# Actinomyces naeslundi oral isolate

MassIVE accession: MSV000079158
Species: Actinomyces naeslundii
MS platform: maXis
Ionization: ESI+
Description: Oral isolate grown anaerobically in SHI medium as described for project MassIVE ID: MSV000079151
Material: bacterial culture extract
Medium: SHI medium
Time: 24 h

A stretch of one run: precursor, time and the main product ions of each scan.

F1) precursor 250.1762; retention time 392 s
250.178	100
178.998	14
204.953	13
202.142	13
180.958	13
139.931	12
154.947	12
166.936	12
227.957	12
193.942	12
205.198	11
222.016	11
149.059	11
203.029	11
184.004	10
191.068	10
241.129	10
209.105	9
185.952	9
123.118	9
155.972	9
119.952	9
218.902	9
142.081	8
160.075	8
221.086	8
200.992	7
228.913	7

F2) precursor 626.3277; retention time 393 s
623.031	100
211.143	65
326.206	54
624.027	54
183.147	43
541.015	39
301.123	37
512.266	34
511.263	33
273.134	28
327.215	27
188.042	26
287.948	21
398.180	20
331.958	19
483.276	18
384.158	17
239.796	16
541.996	16
116.073	15
217.071	15
247.934	15
393.966	15
626.325	15
203.994	14
135.000	14
475.996	14
212.153	14

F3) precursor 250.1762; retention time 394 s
250.176	100
202.963	17
155.985	12
218.943	12
181.990	10
157.937	10
158.095	10
208.944	10
158.954	9
186.950	9
97.991	8
233.158	8
195.926	8
207.053	8
212.974	7
113.967	7
139.040	7
205.972	7
211.064	7
166.938	7
198.997	6
232.924	6
121.097	6
147.994	5
193.192	5
206.924	4

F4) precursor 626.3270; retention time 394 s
623.031	100
624.031	59
326.206	51
398.185	31
273.133	31
183.148	29
211.147	26
188.045	24
301.127	19
206.057	16
327.205	14
541.004	14
511.271	13
449.468	12
456.989	12
399.178	11
232.914	11
336.004	11
555.300	11
116.068	10
626.318	10
401.166	9
464.040	9
357.289	9
393.982	9
73.030	9
394.982	9
167.937	9

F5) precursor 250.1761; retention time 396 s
250.176	100
159.132	12
234.116	11
235.015	11
219.043	10
199.983	10
196.018	10
241.005	9
215.000	9
119.049	8
166.941	8
167.912	8
187.091	8
180.982	7
207.970	7
191.112	6
233.106	6
100.992	6
110.980	6
214.895	5
168.932	4
195.965	4
248.233	4

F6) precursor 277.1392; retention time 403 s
277.140	100
212.950	16
194.935	15
164.944	13
237.094	12
205.912	12
215.082	10
157.980	9
252.936	9
139.917	8
231.928	8
173.049	8
210.951	8
233.960	8
220.061	8
223.912	8
167.082	8
232.963	8
192.940	7
201.053	7
200.905	7
257.237	7
101.953	7
188.018	7
160.905	6
255.971	6
236.959	6
98.974	6

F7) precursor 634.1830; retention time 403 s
634.189	100
575.175	50
518.138	32
577.155	19
591.169	17
346.111	16
573.157	16
301.114	14
528.533	14
631.417	14
632.168	13
600.572	13
485.219	12
565.850	12
519.875	12
593.016	12
287.890	12
296.939	12
631.121	12
432.940	11
572.807	11
576.079	11
368.152	11
486.877	11
443.174	10
479.197	10
595.175	10
617.180	10

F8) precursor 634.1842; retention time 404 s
634.188	100
575.161	41
632.174	40
531.140	31
519.143	19
597.114	17
452.918	15
573.166	14
573.603	14
508.898	13
632.452	13
406.811	12
540.862	12
552.504	12
550.018	11
595.447	11
116.069	11
347.227	11
582.868	11
505.255	11
483.946	10
558.870	10
576.171	10
325.185	10
240.125	10
516.962	10
394.802	10
599.987	9

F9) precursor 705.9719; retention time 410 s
644.009	100
479.964	14
629.018	13
484.343	13
551.237	13
500.493	12
657.006	12
129.112	12
566.831	12
645.010	12
450.895	11
665.205	11
476.000	11
663.172	11
646.129	10
621.931	10
430.868	10
647.030	10
619.203	10
401.844	9
563.541	9
630.212	9
266.100	9
605.577	9
689.218	9
483.191	9
661.170	9
684.987	9

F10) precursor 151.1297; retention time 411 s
135.104	100
134.095	33
120.079	14
151.129	13
136.106	13
107.075	5
110.009	3
132.000	3
134.943	3
105.067	3
122.092	3
116.067	3
91.059	2
132.084	2
137.113	2
148.112	2
118.091	2

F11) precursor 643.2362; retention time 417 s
287.140	100
269.128	93
227.116	77
272.112	63
552.331	50
270.135	48
135.007	47
305.881	47
271.109	46
215.097	44
461.159	44
613.269	43
438.890	42
643.230	42
162.053	42
394.004	40
492.171	40
335.016	39
283.202	38
365.134	38
425.071	38
435.083	38
509.406	38
212.118	37
251.116	37
210.089	37
214.108	37
228.128	37

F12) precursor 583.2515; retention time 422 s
583.250	100
297.124	63
298.127	30
271.100	17
331.920	15
453.223	14
565.261	14
504.579	13
555.197	13
271.145	12
303.113	12
257.074	12
477.234	11
467.945	11
238.112	10
240.124	10
361.935	10
391.180	10
392.906	10
507.207	10
252.133	9
335.151	9
455.947	9
464.220	9
539.270	9
302.189	9
508.418	9
363.159	9

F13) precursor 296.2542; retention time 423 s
296.255	100
272.991	10
199.154	10
98.974	9
91.053	8
166.076	8
199.022	8
210.025	8
254.049	7
257.250	7
185.039	7
253.887	7
271.198	7
255.061	6
158.924	6
222.949	6
234.095	6
174.024	6
175.145	6
272.968	6
274.980	5
252.139	5
229.079	5
279.151	5
250.039	4
275.261	4
243.058	4
258.106	4

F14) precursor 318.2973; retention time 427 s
318.299	100
256.264	21
224.932	10
234.009	10
289.084	10
185.091	10
279.078	10
213.140	10
316.147	9
257.268	9
286.983	9
202.950	9
179.001	9
254.290	9
301.211	9
276.213	8
266.974	8
172.944	8
274.110	8
187.089	8
230.246	8
212.234	8
243.216	8
237.926	8
274.278	8
204.928	7
280.253	7
159.919	6

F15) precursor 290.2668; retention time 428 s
290.267	100
242.246	15
118.087	6
243.247	6
257.017	6
249.916	5
169.984	5
140.152	5
202.944	4
176.935	4
221.196	4
140.954	4
173.935	4
288.256	4
115.927	4
194.917	4
273.259	4
214.216	4
145.098	4
262.798	4
129.904	3
180.923	3
142.972	3
216.116	3
182.901	3
287.114	3
272.274	3
233.082	3

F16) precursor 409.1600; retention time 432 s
409.159	100
357.086	7
374.896	7
311.117	7
219.935	7
354.076	7
124.016	6
311.002	6
320.974	6
340.951	6
215.988	6
222.007	6
259.063	6
240.953	5
245.084	5
178.993	5
368.007	5
309.162	5
147.049	5
367.877	5
335.071	5
148.933	5
325.256	5
332.936	5
148.896	4
281.914	4
303.113	4
377.900	4

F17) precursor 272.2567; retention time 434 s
254.247	100
272.257	58
255.250	14
100.076	4
256.248	3
211.212	2
136.937	2
212.240	2
87.066	2

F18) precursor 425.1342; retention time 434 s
425.135	100
288.052	14
206.012	14
203.889	12
422.293	12
368.076	11
371.996	11
337.940	11
168.940	11
225.037	10
249.049	10
220.858	10
253.903	10
388.461	10
376.926	9
202.992	9
225.972	9
359.203	9
383.133	9
342.194	8
346.033	8
159.032	8
300.920	8
167.057	8
325.059	8
329.105	8
105.030	8
255.879	8

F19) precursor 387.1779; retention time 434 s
105.069	100
106.074	27
387.177	21
304.036	16
260.015	16
344.975	16
353.047	16
111.049	16
174.989	16
358.196	16
152.075	15
367.118	15
212.962	15
183.087	14
119.052	14
268.935	14
328.942	14
342.102	14
277.179	13
350.990	13
222.058	13
285.135	13
346.152	12
363.258	12
309.099	11
330.041	11
91.051	11
187.955	11

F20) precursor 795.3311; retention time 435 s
409.164	100
410.177	23
506.275	15
551.106	13
307.090	12
563.864	12
609.300	12
436.874	12
707.234	12
441.090	12
411.161	11
303.127	10
619.883	10
694.872	10
465.087	10
555.966	9
491.914	9
654.646	9
507.005	9
759.324	9
671.099	9
793.280	9
618.154	8
792.182	8
643.996	8
404.850	8
643.239	8
644.173	8

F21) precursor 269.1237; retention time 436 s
254.247	100
100.075	11
235.091	6
180.958	6
174.955	6
115.962	6
184.098	6
251.189	6
198.085	6
201.933	6
213.140	5
269.126	5
195.139	5
141.970	5
188.925	5
118.966	5
231.904	5
212.098	5
158.942	5
228.221	5
230.950	5
262.995	5
229.224	4
128.985	4
132.927	4
168.092	4
163.984	4
225.909	3

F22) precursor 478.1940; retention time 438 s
478.196	100
297.124	32
271.111	29
460.194	25
237.104	24
225.101	18
390.183	17
450.195	17
400.173	17
197.105	14
403.957	13
354.013	12
403.422	12
262.112	12
267.058	12
391.156	12
317.160	11
342.400	11
373.162	11
433.172	11
239.124	11
457.985	11
413.174	11
253.093	11
253.918	11
217.109	10
254.106	10
333.150	10

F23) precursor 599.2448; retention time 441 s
287.138	100
271.105	57
227.118	35
269.126	33
288.146	18
513.980	13
289.149	13
322.120	13
520.379	12
527.010	12
225.068	11
450.934	10
210.094	10
225.117	10
473.074	10
386.455	10
418.954	10
595.792	10
187.086	9
367.190	9
542.580	9
588.808	9
270.131	9
253.098	9
436.958	9
466.156	9
563.396	9
214.120	9

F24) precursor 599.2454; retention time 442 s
287.137	100
271.109	35
227.113	29
269.127	23
288.143	21
270.118	19
225.102	14
252.105	14
253.091	14
360.895	13
199.118	12
522.170	12
175.126	11
210.092	11
277.842	11
487.932	11
583.243	11
313.117	11
375.914	11
516.885	11
236.069	10
260.940	10
287.184	10
287.924	10
289.148	10
228.116	10
170.075	10
200.102	10

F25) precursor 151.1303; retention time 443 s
135.103	100
134.096	41
151.130	20
136.108	18
120.081	11
122.089	4
134.942	4
135.136	3
119.084	3
106.065	2
94.063	2
134.123	2
115.054	2
93.072	2
118.072	2
137.106	2
117.057	2
121.082	2
128.020	2

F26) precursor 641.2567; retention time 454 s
581.248	100
639.207	63
418.881	62
453.197	60
323.092	59
258.112	58
301.944	58
315.122	53
496.002	53
622.015	53
476.200	52
290.982	51
355.130	51
515.895	51
532.117	51
401.135	50
478.875	50
568.880	50
550.210	49
580.890	49
593.152	49
419.933	48
484.273	48
349.362	47
594.904	47
627.328	47
353.930	46
597.027	45

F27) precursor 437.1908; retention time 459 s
437.192	100
237.901	13
174.976	13
178.889	12
281.053	12
398.119	12
353.417	12
317.919	11
419.818	11
399.060	11
240.875	10
108.083	10
339.090	10
303.120	10
333.168	10
319.105	10
435.228	10
178.979	10
268.987	9
356.064	9
409.198	9
188.916	9
308.053	9
365.081	9
185.958	9
344.983	8
359.889	8
333.753	8

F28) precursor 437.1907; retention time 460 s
437.195	100
343.974	11
189.100	11
394.446	10
415.191	10
296.065	10
187.119	9
389.411	9
205.053	8
236.913	8
326.079	8
311.894	8
404.010	8
392.248	8
327.212	8
318.171	7
243.108	7
278.965	7
339.160	7
366.089	7
368.141	7
182.923	7
372.230	7
279.900	7
359.203	7
241.061	6
320.960	6
347.891	6

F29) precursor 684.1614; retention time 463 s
656.167	100
657.169	31
521.139	17
638.158	12
684.162	12
658.170	9
522.138	8
640.163	5
639.157	5
654.173	5
579.140	5
612.181	5
594.165	5
498.152	4
616.166	4
523.146	4
595.166	4
580.147	3
500.152	3
539.147	3
582.160	2
535.136	2
593.155	2
626.162	2
636.147	2
663.639	2
581.155	2

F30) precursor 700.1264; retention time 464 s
672.132	100
690.142	57
700.128	50
654.122	43
673.131	38
660.134	18
627.083	16
692.139	16
616.172	15
691.149	14
674.134	12
655.119	12
628.152	12
661.132	11
617.184	11
644.011	11
645.119	11
698.133	11
619.164	10
90.977	10
642.134	10
610.101	10
524.295	9
695.177	9
672.383	9
594.127	8
344.170	8
682.505	8

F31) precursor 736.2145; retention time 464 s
614.163	100
572.143	80
615.161	37
616.172	29
574.149	24
573.157	22
644.004	22
620.457	21
656.158	20
586.172	20
617.171	19
538.217	17
655.252	15
658.172	15
438.978	14
688.152	14
672.119	14
311.153	14
393.944	14
716.154	13
694.169	13
340.286	12
570.175	12
614.266	12
663.131	12
207.070	12
514.137	12
585.287	12

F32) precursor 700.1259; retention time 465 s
672.136	100
700.125	66
690.145	34
691.145	33
673.138	32
654.124	23
616.174	18
660.140	18
604.147	17
655.121	16
646.126	14
628.135	13
674.147	13
557.169	11
656.153	11
670.141	10
654.183	10
586.137	9
619.191	9
450.000	9
644.015	8
623.133	8
688.161	8
614.157	8
647.921	8
627.667	8
508.171	8
666.133	8

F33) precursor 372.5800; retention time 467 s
346.077	100
242.915	45
339.882	44
327.079	41
275.994	38
287.961	37
337.070	35
190.949	34
355.077	33
363.664	33
97.966	33
320.059	33
338.083	33
345.893	32
298.065	32
302.310	32
313.946	31
336.654	31
282.985	30
337.132	30
339.996	30
347.074	30
338.997	29

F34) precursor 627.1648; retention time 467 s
616.176	100
617.177	25
624.029	19
523.130	15
614.179	13
625.025	13
619.655	11
627.163	10
184.950	9
591.157	9
555.938	9
573.360	9
304.119	9
404.222	9
495.204	9
618.135	9
279.128	8
394.972	8
596.793	8
481.985	8
607.155	8
619.169	8
623.038	8
625.056	8
522.138	8
495.957	8
291.943	7
496.959	7

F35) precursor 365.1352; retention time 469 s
365.138	100
337.074	61
314.772	57
275.952	48
229.106	47
311.069	45
329.040	45
274.021	43
344.082	43
303.103	43
344.410	43
265.915	41
338.991	41
248.983	40
276.081	39
100.992	38
123.120	38
336.066	36
363.203	36
351.098	34
354.069	34
360.056	34
330.833	34
345.083	34
298.055	32
161.132	30
135.003	29
352.666	29

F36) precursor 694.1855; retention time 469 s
616.175	100
617.179	31
650.135	12
557.163	12
614.189	12
558.167	10
522.957	9
649.787	8
639.097	8
542.515	8
319.141	8
516.958	8
618.188	8
335.979	7
432.704	7
635.177	7
155.084	7
559.167	7
485.027	7
564.668	7
616.562	7
651.144	7
678.145	7
619.180	7
680.121	7
546.919	6
561.542	6
663.129	6

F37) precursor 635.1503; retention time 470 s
616.174	100
635.149	41
617.185	24
632.169	21
557.161	13
558.163	12
633.175	11
412.171	10
628.154	10
595.486	10
448.035	9
604.162	9
614.171	9
593.104	9
483.060	8
521.143	7
510.534	7
555.166	7
573.152	7
601.333	7
603.096	7
542.154	7
490.468	7
610.165	7
473.044	7
473.563	7
365.146	6
507.974	6

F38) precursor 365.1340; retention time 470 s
365.135	100
313.048	28
345.079	27
347.164	27
337.067	27
306.198	26
345.657	26
210.908	25
202.964	25
179.067	24
323.049	24
290.924	24
328.914	24
298.887	23
337.706	23
241.120	23
300.979	23
346.071	23
317.096	22
340.940	22
353.006	21
212.011	21
121.099	20
313.968	20
274.957	19
281.180	19
345.238	17
204.120	16

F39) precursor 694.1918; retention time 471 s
616.178	100
617.183	41
618.190	12
614.165	11
614.199	11
557.164	10
634.185	10
512.983	10
410.823	9
676.120	9
468.540	9
619.206	9
305.151	8
558.166	8
615.184	8
569.174	8
616.340	8
259.900	8
239.118	7
617.596	7
497.203	7
465.847	7
230.141	7
533.895	7
597.455	7
618.249	7
655.482	7
667.670	7

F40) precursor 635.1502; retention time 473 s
616.175	100
635.152	35
614.187	23
617.182	21
491.928	11
618.734	11
588.957	11
231.171	10
337.107	10
627.038	10
294.106	9
557.164	9
615.178	9
525.271	9
393.407	9
622.715	9
477.504	8
193.106	8
505.514	8
594.066	8
606.566	8
559.138	8
633.163	8
513.844	8
521.133	8
549.995	8
249.177	8
295.169	8

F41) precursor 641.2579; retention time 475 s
313.114	100
641.250	53
355.129	46
323.099	43
281.091	40
354.219	36
314.125	36
386.373	35
638.679	35
384.974	34
178.088	31
481.203	31
616.160	31
123.074	30
323.139	30
300.105	28
295.128	27
323.260	26
599.933	26
272.994	26
504.673	26
639.160	26
251.113	25
285.121	25
390.016	25
511.420	25
296.113	24
297.125	24

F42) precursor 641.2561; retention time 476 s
641.260	100
194.994	54
403.042	49
616.178	45
336.946	42
260.111	38
521.122	37
580.027	37
595.447	37
431.959	35
323.110	35
616.251	34
225.072	34
345.112	33
454.049	33
609.255	32
350.159	31
592.488	31
217.027	31
263.938	31
313.122	31
472.905	30
569.150	30
591.670	30
639.192	30
239.115	30
423.505	30
525.951	30

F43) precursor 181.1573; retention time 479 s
181.157	100
109.102	27
123.115	27
107.084	23
135.120	21
105.073	19
146.974	18
163.143	17
149.061	14
120.091	13
163.081	12
110.103	12
137.134	11
164.155	11
162.972	11
97.993	10
111.114	10
125.094	10
164.104	10
141.958	10
158.992	10
91.053	9
139.947	9
97.971	9
123.078	9
137.164	7
138.131	6

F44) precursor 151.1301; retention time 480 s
135.104	100
120.080	21
134.096	18
136.108	16
151.130	14
121.089	4
148.113	4
149.117	4
122.096	3
110.005	3
107.071	3
95.064	3
132.003	3
119.071	2
128.024	2
133.849	2
134.006	2
132.080	2
133.090	2
137.106	2
91.051	2

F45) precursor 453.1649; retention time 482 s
453.165	100
240.897	12
431.062	11
260.902	11
371.068	11
379.368	10
403.142	10
324.209	10
212.153	9
295.189	9
360.728	9
348.864	9
323.235	9
334.193	8
427.006	8
381.192	8
199.076	7
440.113	7
388.214	7
238.887	7
420.031	7
444.159	7
449.409	6
189.037	6
320.978	6
367.912	6
395.332	6
226.182	5

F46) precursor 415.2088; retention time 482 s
119.085	100
120.088	18
107.085	14
415.209	13
135.080	11
91.052	10
136.084	8
397.091	6
397.206	6
329.390	6
203.100	6
354.222	6
177.099	6
311.086	6
158.954	5
346.071	5
360.849	5
238.915	5
281.138	5
362.011	5
366.966	5
104.063	5
391.090	5
221.036	5
329.242	5
115.057	5
371.160	5
121.095	4

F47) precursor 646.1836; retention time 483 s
644.010	100
581.242	23
613.262	15
646.185	15
582.239	13
416.199	11
438.207	10
386.184	10
613.255	9
507.194	8
344.173	8
343.117	8
437.186	8
448.226	7
222.114	7
388.207	7
614.331	6
423.206	6
486.531	6
551.943	6
181.968	6
388.162	6
547.831	6
342.155	6
450.076	6
299.149	5
436.126	5
559.468	5

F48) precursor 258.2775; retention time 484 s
258.278	100
170.927	3
197.009	3
173.988	3
177.916	3
147.963	3
240.263	3
213.102	2
256.261	2
206.927	2
195.965	2
232.930	2
165.013	2
187.165	2
217.092	2
173.151	2
218.931	2
202.989	2
249.058	2
195.873	2
219.102	2
221.154	2
242.847	2
149.066	2
105.067	2
130.879	1

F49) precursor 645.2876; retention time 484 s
416.198	100
344.181	38
581.234	34
613.265	27
386.188	26
582.232	20
356.129	19
417.202	19
324.281	16
571.139	16
614.548	15
584.272	14
529.078	13
505.103	13
614.269	13
437.273	13
504.213	12
270.903	12
522.233	12
341.216	11
337.717	11
524.162	11
387.199	11
526.172	11
372.146	11
426.870	11
448.223	11
426.052	10

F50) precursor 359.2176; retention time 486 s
359.217	100
357.199	16
327.680	9
346.077	8
253.066	8
280.066	8
143.058	7
297.090	7
329.083	7
197.014	7
269.980	7
143.945	7
165.067	7
131.965	7
339.090	7
308.033	6
140.143	6
344.129	6
179.963	6
264.900	6
283.095	6
336.679	6
338.090	6
331.209	5
339.200	5
203.912	5
212.234	5
130.995	5

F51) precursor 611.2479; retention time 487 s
555.167	100
611.244	83
556.169	66
557.167	61
498.145	46
476.179	35
580.216	30
311.247	28
202.981	26
445.086	25
450.202	25
558.179	25
479.205	24
522.251	23
549.901	23
437.831	23
451.198	23
546.886	23
277.169	22
496.165	22
495.514	22
554.977	22
559.548	21
582.143	21
582.246	21
249.108	21
492.413	21
235.085	20
